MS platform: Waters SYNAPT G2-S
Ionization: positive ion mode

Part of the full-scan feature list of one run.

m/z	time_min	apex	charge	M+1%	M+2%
370.188	6.46	7.9e2	2	43	-
1007.161	6.46	7.6e2	-	-	-
609.289	6.46	7.1e2	-	-	-
614.881	6.46	6.6e2	1	58	-
750.618	6.46	5.7e2	2	135	-
608.687	6.46	5.6e2	-	-	-
768.351	6.46	5.4e2	-	-	-
473.295	6.46	5.3e2	-	-	-
933.466	6.46	4.8e2	-	-	-
1007.494	6.46	4.5e2	-	-	-
612.688	6.46	3.9e2	-	-	-
754.870	6.46	3.5e2	-	-	-
209.943	6.46	2.9e2	-	-	-
712.431	6.46	2.4e2	-	-	-
280.871	6.46	2.4e2	-	-	-
243.120	6.46	2.1e2	-	-	-
616.277	6.46	1.9e2	-	-	-
247.943	6.46	1.2e2	-	-	-
291.112	6.47	1.9e3	1	13	16
122.019	6.47	9.2e2	-	-	-
764.605	6.47	7.2e2	2	87	-
245.114	6.47	7.1e2	-	-	-
717.385	6.47	6.6e2	-	-	-
760.861	6.47	5.2e2	2	127	-
509.256	6.47	4.9e2	-	-	-
111.968	6.47	4.3e2	-	-	-
760.607	6.47	4.2e2	2	110	-
140.962	6.47	3.2e2	-	-	-
350.192	6.47	3.0e2	-	-	-
733.361	6.47	2.6e2	-	-	-
335.137	6.47	2.4e2	-	-	-
172.954	6.47	1.5e2	-	-	-
542.172	6.47	1.4e2	-	-	-
212.166	6.47	1.4e2	-	-	-
652.410	6.50	2.0e3	1	27	-
673.340	6.50	1.6e3	1	40	-
329.187	6.50	8.8e2	-	-	-
635.385	6.50	8.5e2	-	-	-
348.165	6.50	7.8e2	-	-	-
236.939	6.50	6.6e2	-	-	-
680.442	6.50	6.6e2	-	-	-
337.170	6.50	5.9e2	-	-	-
159.117	6.50	4.1e2	-	-	-
361.183	6.50	3.0e2	-	-	-
282.041	6.50	2.9e2	-	-	-
289.141	6.50	2.3e2	-	-	-
457.268	6.50	1.8e2	-	-	-
213.167	6.52	1.6e3	-	-	-
120.024	6.52	1.2e3	-	-	-
227.126	6.52	6.6e2	-	-	-
704.857	6.52	6.2e2	2	49	-
271.115	6.52	5.4e2	-	-	-
705.108	6.52	4.7e2	-	-	-
309.937	6.52	4.4e2	-	-	-
194.006	6.52	3.5e2	-	-	-
648.005	6.52	2.9e2	-	-	-
383.197	6.52	2.8e2	-	-	-
756.456	6.52	2.5e2	-	-	-
414.269	6.52	2.4e2	-	-	-
287.147	6.52	2.0e2	-	-	-
219.936	6.52	1.7e2	-	-	-
195.121	6.52	1.7e2	-	-	-
114.091	6.52	1.2e2	-	-	-
392.201	6.53	8.3e2	2	35	-
372.206	6.53	3.8e2	-	-	-
400.188	6.53	3.0e2	-	-	-
671.347	6.53	2.7e2	-	-	-
189.961	6.53	2.4e2	-	-	-
309.203	6.53	1.7e2	-	-	-
158.003	6.55	7.9e2	-	-	-
764.345	6.55	3.7e2	-	-	-
777.389	6.55	3.6e2	-	-	-
217.956	6.55	2.3e2	-	-	-
539.304	6.57	2.9e3	1	27	-
351.199	6.57	1.9e3	2	28	-
717.366	6.57	1.7e3	1	34	20
534.347	6.57	1.7e3	1	28	-
370.177	6.57	1.7e3	2	41	-
696.437	6.57	1.5e3	1	40	-
555.278	6.57	1.0e3	1	36	-
359.184	6.57	1.0e3	-	-	-
340.208	6.57	8.4e2	-	-	-
679.411	6.57	7.0e2	-	-	-
517.321	6.57	6.3e2	-	-	-
724.469	6.57	5.9e2	-	-	-
1000.492	6.57	3.8e2	3	143	-
405.174	6.57	3.5e2	-	-	-
378.161	6.57	2.8e2	-	-	-
548.328	6.57	2.3e2	-	-	-
218.108	6.57	1.9e2	-	-	-
266.137	6.57	1.9e2	-	-	-
414.215	6.58	9.4e2	2	52	-
245.138	6.58	5.7e2	-	-	-
553.280	6.58	4.4e2	-	-	-
219.174	6.58	4.0e2	-	-	-
222.959	6.58	3.6e2	-	-	-
821.414	6.58	2.6e2	-	-	-
411.736	6.58	2.6e2	-	-	-
453.207	6.58	1.5e2	-	-	-
805.438	6.60	5.3e2	-	-	-
149.045	6.60	5.1e2	-	-	-
394.218	6.60	4.7e2	-	-	-
181.986	6.60	4.2e2	-	-	-
523.271	6.60	3.7e2	-	-	-
285.130	6.60	3.7e2	-	-	-
422.201	6.60	3.0e2	-	-	-
371.232	6.60	2.9e2	-	-	-
373.213	6.62	2.6e3	2	44	-
392.190	6.62	2.0e3	2	38	-
761.392	6.62	1.5e3	1	44	-
362.221	6.62	1.5e3	2	37	-
740.463	6.62	1.4e3	-	-	-
381.197	6.62	1.1e3	-	-	-
381.727	6.62	9.7e2	-	-	-
267.156	6.62	6.4e2	-	-	-
723.438	6.62	4.5e2	-	-	-
247.893	6.62	3.3e2	-	-	-
279.865	6.62	2.8e2	-	-	-
477.333	6.62	2.8e2	-	-	-
218.928	6.62	2.4e2	-	-	-
207.099	6.62	2.4e2	-	-	-
261.946	6.62	2.0e2	-	-	-
138.971	6.62	1.5e2	-	-	-
583.330	6.65	2.8e3	1	33	-
578.373	6.65	1.8e3	-	-	-
599.304	6.65	1.2e3	-	-	-
436.227	6.65	9.5e2	-	-	-
561.347	6.65	7.6e2	-	-	-
303.159	6.65	7.0e2	-	-	-
332.242	6.65	5.9e2	-	-	-
241.068	6.65	4.6e2	-	-	-
299.109	6.65	3.8e2	-	-	-
281.099	6.65	3.6e2	-	-	-
657.234	6.65	3.3e2	-	-	-
317.193	6.65	3.2e2	-	-	-
143.997	6.65	2.7e2	-	-	-
209.947	6.65	2.7e2	-	-	-
275.887	6.65	2.6e2	-	-	-
190.945	6.65	2.5e2	-	-	-
414.204	6.66	2.3e3	2	37	-
384.234	6.66	1.7e3	2	37	-
403.738	6.66	1.6e3	2	40	-
805.418	6.66	1.4e3	1	39	-
784.488	6.66	1.1e3	-	-	-
391.192	6.66	4.9e2	-	-	-
715.032	6.66	3.8e2	3	92	-
812.519	6.66	3.8e2	-	-	-
545.286	6.66	3.6e2	-	-	-
286.920	6.66	3.0e2	-	-	-
591.357	6.66	2.3e2	-	-	-
232.129	6.66	2.3e2	-	-	-
140.952	6.66	2.2e2	-	-	-
789.445	6.68	2.7e3	1	29	-
395.226	6.68	2.6e3	2	50	-
403.210	6.68	1.2e3	2	34	-
458.240	6.68	1.0e3	-	-	-
392.749	6.68	8.0e2	-	-	-
715.199	6.68	7.0e2	-	-	-
321.130	6.68	5.6e2	-	-	-
597.305	6.68	5.1e2	-	-	-
567.299	6.68	4.7e2	-	-	-
466.227	6.68	4.6e2	-	-	-
103.956	6.68	3.8e2	-	-	-
575.286	6.68	3.6e2	-	-	-
438.243	6.68	3.4e2	-	-	-
337.105	6.68	3.4e2	-	-	-
449.234	6.68	2.8e2	-	-	-
189.961	6.68	2.4e2	-	-	-
125.963	6.68	2.2e2	-	-	-
126.969	6.68	2.1e2	-	-	-
701.493	6.70	2.9e3	1	44	-
340.259	6.70	7.2e2	-	-	-
247.085	6.70	4.8e2	-	-	-
219.898	6.70	3.8e2	-	-	-
422.189	6.70	3.8e2	-	-	-
850.460	6.70	3.2e2	-	-	-
909.464	6.70	3.0e2	-	-	-
800.991	6.70	2.8e2	-	-	-
133.065	6.70	2.6e2	-	-	-
217.990	6.70	2.4e2	-	-	-
181.932	6.70	2.4e2	-	-	-
121.967	6.70	2.1e2	-	-	-
425.752	6.71	2.5e3	2	44	-
417.238	6.71	2.4e3	2	36	-
627.356	6.71	2.4e3	1	31	-
436.216	6.71	2.3e3	-	-	-
406.248	6.71	2.0e3	-	-	-
833.471	6.71	1.9e3	1	45	-
622.400	6.71	1.5e3	1	33	-
849.446	6.71	1.3e3	1	36	-
643.330	6.71	1.2e3	-	-	-
425.222	6.71	1.2e3	2	51	-
325.172	6.71	1.1e3	-	-	-
414.761	6.71	1.0e3	-	-	-
828.515	6.71	8.6e2	-	-	-
116.972	6.71	8.5e2	-	-	-
366.139	6.71	6.8e2	-	-	-
130.008	6.71	6.4e2	-	-	-
433.740	6.71	5.3e2	-	-	-
589.311	6.71	4.8e2	-	-	-
100.957	6.71	4.2e2	-	-	-
413.207	6.71	4.2e2	-	-	-
268.911	6.71	4.1e2	-	-	-
800.708	6.71	3.3e2	-	-	-
184.885	6.71	2.6e2	-	-	-
171.993	6.71	2.1e2	-	-	-
213.888	6.71	2.0e2	-	-	-
208.944	6.73	1.8e3	-	-	-
185.927	6.73	2.9e2	-	-	-
140.952	6.73	2.2e2	-	-	-
458.230	6.75	2.6e3	-	-	-
439.251	6.75	2.2e3	2	56	-
428.260	6.75	2.0e3	2	44	-
447.237	6.75	1.1e3	-	-	-
436.774	6.75	1.1e3	-	-	-
145.035	6.75	9.5e2	-	-	-
477.775	6.75	7.4e2	-	-	-
284.057	6.75	7.0e2	-	-	-
227.060	6.75	7.0e2	-	-	-
641.330	6.75	6.4e2	-	-	-
144.982	6.75	5.8e2	-	-	-
133.086	6.75	5.6e2	-	-	-
211.094	6.75	5.2e2	-	-	-
611.325	6.75	5.1e2	-	-	-
221.138	6.75	4.2e2	-	-	-
112.967	6.75	3.9e2	-	-	-
608.844	6.75	3.2e2	-	-	-
347.185	6.77	1.8e3	-	-	-
671.381	6.77	1.6e3	-	-	-
877.497	6.77	1.6e3	-	-	-
666.427	6.77	1.1e3	-	-	-
633.337	6.77	5.5e2	-	-	-
125.986	6.77	5.3e2	-	-	-
803.419	6.77	2.6e2	-	-	-
450.274	6.79	2.7e3	-	-	-
461.265	6.79	1.8e3	-	-	-
651.255	6.79	1.3e3	-	-	-
257.138	6.79	1.3e3	-	-	-
795.644	6.79	1.1e3	-	-	-
102.013	6.79	1.0e3	-	-	-
141.983	6.79	9.0e2	-	-	-
521.801	6.79	8.7e2	-	-	-
655.350	6.79	6.4e2	-	-	-
104.009	6.79	5.2e2	-	-	-
241.884	6.79	4.6e2	-	-	-
118.968	6.79	4.0e2	-	-	-
265.164	6.79	2.9e2	-	-	-
190.933	6.81	1.3e3	-	-	-
716.478	6.81	1.1e3	-	-	-
716.078	6.81	9.6e2	-	-	-
795.749	6.81	9.3e2	-	-	-
795.529	6.81	6.8e2	3	190	-
677.363	6.81	6.6e2	-	-	-
895.475	6.81	4.7e2	-	-	-
258.886	6.81	4.0e2	-	-	-
130.966	6.83	2.7e3	-	-	-
472.287	6.83	2.6e3	-	-	-
794.194	6.84	2.2e3	-	-	-
893.470	6.84	2.1e3	-	-	-
794.083	6.84	2.0e3	-	-	-
139.988	6.84	1.9e3	-	-	-
140.068	6.84	1.7e3	-	-	-
714.974	6.84	1.6e3	-	-	-
1101.969	7.19	2.9e3	-	-	-
1097.540	7.21	3.1e3	-	-	-
1035.793	7.25	2.6e3	-	-	-
933.415	7.25	2.5e3	2	130	-
1036.015	7.25	2.5e3	-	-	-
933.215	7.27	3.0e3	-	-	-
1166.208	7.27	2.9e3	-	-	-
934.516	7.27	2.7e3	-	-	-
1102.078	7.27	2.7e3	-	-	-
1098.466	7.27	2.6e3	-	-	-
1049.753	7.27	2.3e3	-	-	-
890.539	7.28	2.4e3	-	-	-
1096.722	7.30	3.1e3	-	-	-
1168.595	7.30	2.8e3	-	-	-
890.444	7.32	2.7e3	-	-	-
1102.001	7.32	2.7e3	-	-	-
1096.670	7.32	2.5e3	-	-	-
1170.018	7.32	2.5e3	-	-	-
1097.431	7.32	2.3e3	-	-	-
936.071	7.32	2.1e3	-	-	-
1040.129	7.34	3.0e3	-	-	-
1170.458	7.34	2.6e3	-	-	-
1097.843	7.35	2.9e3	-	-	-
1167.576	7.35	2.7e3	-	-	-
1039.097	7.35	2.6e3	-	-	-
1098.608	7.35	2.6e3	-	-	-
936.419	7.38	2.7e3	-	-	-
1037.070	7.38	2.4e3	-	-	-
985.473	7.38	2.3e3	-	-	-
934.675	7.38	2.1e3	3	183	-
934.582	7.38	2.0e3	-	-	-
1097.732	7.40	3.0e3	-	-	-
936.214	7.40	2.8e3	-	-	-
1035.905	7.40	2.3e3	-	-	-
1102.726	7.40	1.9e3	-	-	-
1102.251	7.40	1.8e3	-	-	-
1168.208	7.41	3.2e3	2	87	-
1098.845	7.41	3.0e3	-	-	-
982.121	7.41	2.2e3	-	-	-
1167.203	7.41	2.1e3	-	-	-
1168.620	7.41	1.8e3	-	-	-
933.465	7.41	1.8e3	-	-	-
1097.963	7.43	2.6e3	-	-	-
1170.333	7.43	2.5e3	-	-	-
982.335	7.43	2.3e3	-	-	-
934.854	7.43	2.3e3	-	-	-
1112.143	7.43	2.3e3	-	-	-
934.704	7.43	2.2e3	-	-	-
985.518	7.43	2.1e3	-	-	-
983.225	7.43	2.1e3	-	-	-
1037.768	7.43	1.8e3	-	-	-
1169.645	7.45	3.0e3	-	-	-
936.267	7.45	2.7e3	-	-	-
1099.199	7.45	2.6e3	3	168	-
1037.907	7.45	2.3e3	-	-	-
1112.086	7.45	2.3e3	-	-	-
1098.196	7.45	2.2e3	-	-	-
1098.555	7.45	2.2e3	-	-	-
1099.075	7.45	2.1e3	-	-	-
982.702	7.45	2.1e3	-	-	-
1098.833	7.46	2.5e3	-	-	-
891.303	7.46	2.0e3	-	-	-
1102.143	7.46	2.0e3	-	-	-
1100.975	7.46	1.8e3	-	-	-
1102.076	7.46	1.8e3	-	-	-
1102.547	7.46	1.7e3	-	-	-
933.114	7.46	1.7e3	-	-	-
982.596	7.46	1.7e3	-	-	-
1098.729	7.48	2.5e3	-	-	-
1100.030	7.48	2.3e3	-	-	-
935.218	7.48	2.2e3	-	-	-
1098.026	7.48	2.1e3	-	-	-
1101.821	7.48	2.1e3	-	-	-
1099.110	7.48	1.9e3	-	-	-
1038.783	7.50	3.0e3	-	-	-
1101.003	7.50	2.5e3	-	-	-
1097.495	7.50	2.0e3	2	122	-
1096.659	7.50	1.6e3	-	-	-
1102.429	7.50	1.5e3	-	-	-
983.330	7.53	2.6e3	-	-	-
1101.142	7.53	2.5e3	-	-	-
1098.664	7.53	2.3e3	-	-	-
982.278	7.53	2.1e3	-	-	-
1036.573	7.53	2.1e3	-	-	-
1101.964	7.53	2.1e3	-	-	-
1097.911	7.53	1.9e3	-	-	-
936.667	7.53	1.9e3	-	-	-
1096.554	7.53	1.9e3	-	-	-
1096.425	7.53	1.8e3	-	-	-
1096.838	7.53	1.4e3	-	-	-
1099.318	7.54	2.8e3	-	-	-
1100.454	7.54	2.7e3	-	-	-
1038.394	7.54	2.7e3	-	-	-
985.601	7.54	2.4e3	-	-	-
1100.225	7.54	2.2e3	-	-	-
936.065	7.54	1.9e3	-	-	-
1036.944	7.54	1.8e3	-	-	-
932.368	7.54	1.6e3	-	-	-
935.469	7.56	3.1e3	-	-	-
935.870	7.56	2.9e3	-	-	-
1101.674	7.56	2.5e3	-	-	-
1167.994	7.56	2.2e3	-	-	-
933.265	7.56	2.1e3	-	-	-
1049.635	7.56	1.5e3	-	-	-
1101.472	7.58	3.0e3	-	-	-
1112.439	7.58	2.8e3	-	-	-
1039.909	7.58	2.7e3	-	-	-
1181.651	7.58	2.6e3	-	-	-
1168.956	7.58	2.5e3	-	-	-
1111.496	7.58	1.9e3	-	-	-
935.800	7.58	1.8e3	-	-	-
934.165	7.58	1.5e3	-	-	-
1099.229	7.59	2.2e3	2	151	-
1098.317	7.59	1.9e3	-	-	-
1037.854	7.59	1.8e3	-	-	-
1167.943	7.59	1.6e3	-	-	-
1112.201	7.61	2.6e3	-	-	-
1098.786	7.61	2.6e3	-	-	-
1168.524	7.61	2.5e3	-	-	-
1040.128	7.61	2.2e3	-	-	-
1038.868	7.61	2.1e3	-	-	-
1167.636	7.61	1.8e3	-	-	-
1098.196	7.61	1.8e3	-	-	-
1111.023	7.61	1.7e3	-	-	-
983.064	7.61	1.6e3	-	-	-
995.236	7.61	1.4e3	-	-	-
1100.184	7.63	3.0e3	-	-	-
1181.839	7.63	2.4e3	-	-	-
1097.663	7.63	2.2e3	-	-	-
985.854	7.63	1.9e3	-	-	-
1096.607	7.63	1.8e3	-	-	-
1101.646	7.63	1.8e3	-	-	-
1111.075	7.63	1.7e3	-	-	-
1038.061	7.63	1.7e3	-	-	-
1167.328	7.63	1.6e3	-	-	-
985.234	7.63	1.6e3	-	-	-
1037.301	7.63	1.5e3	-	-	-
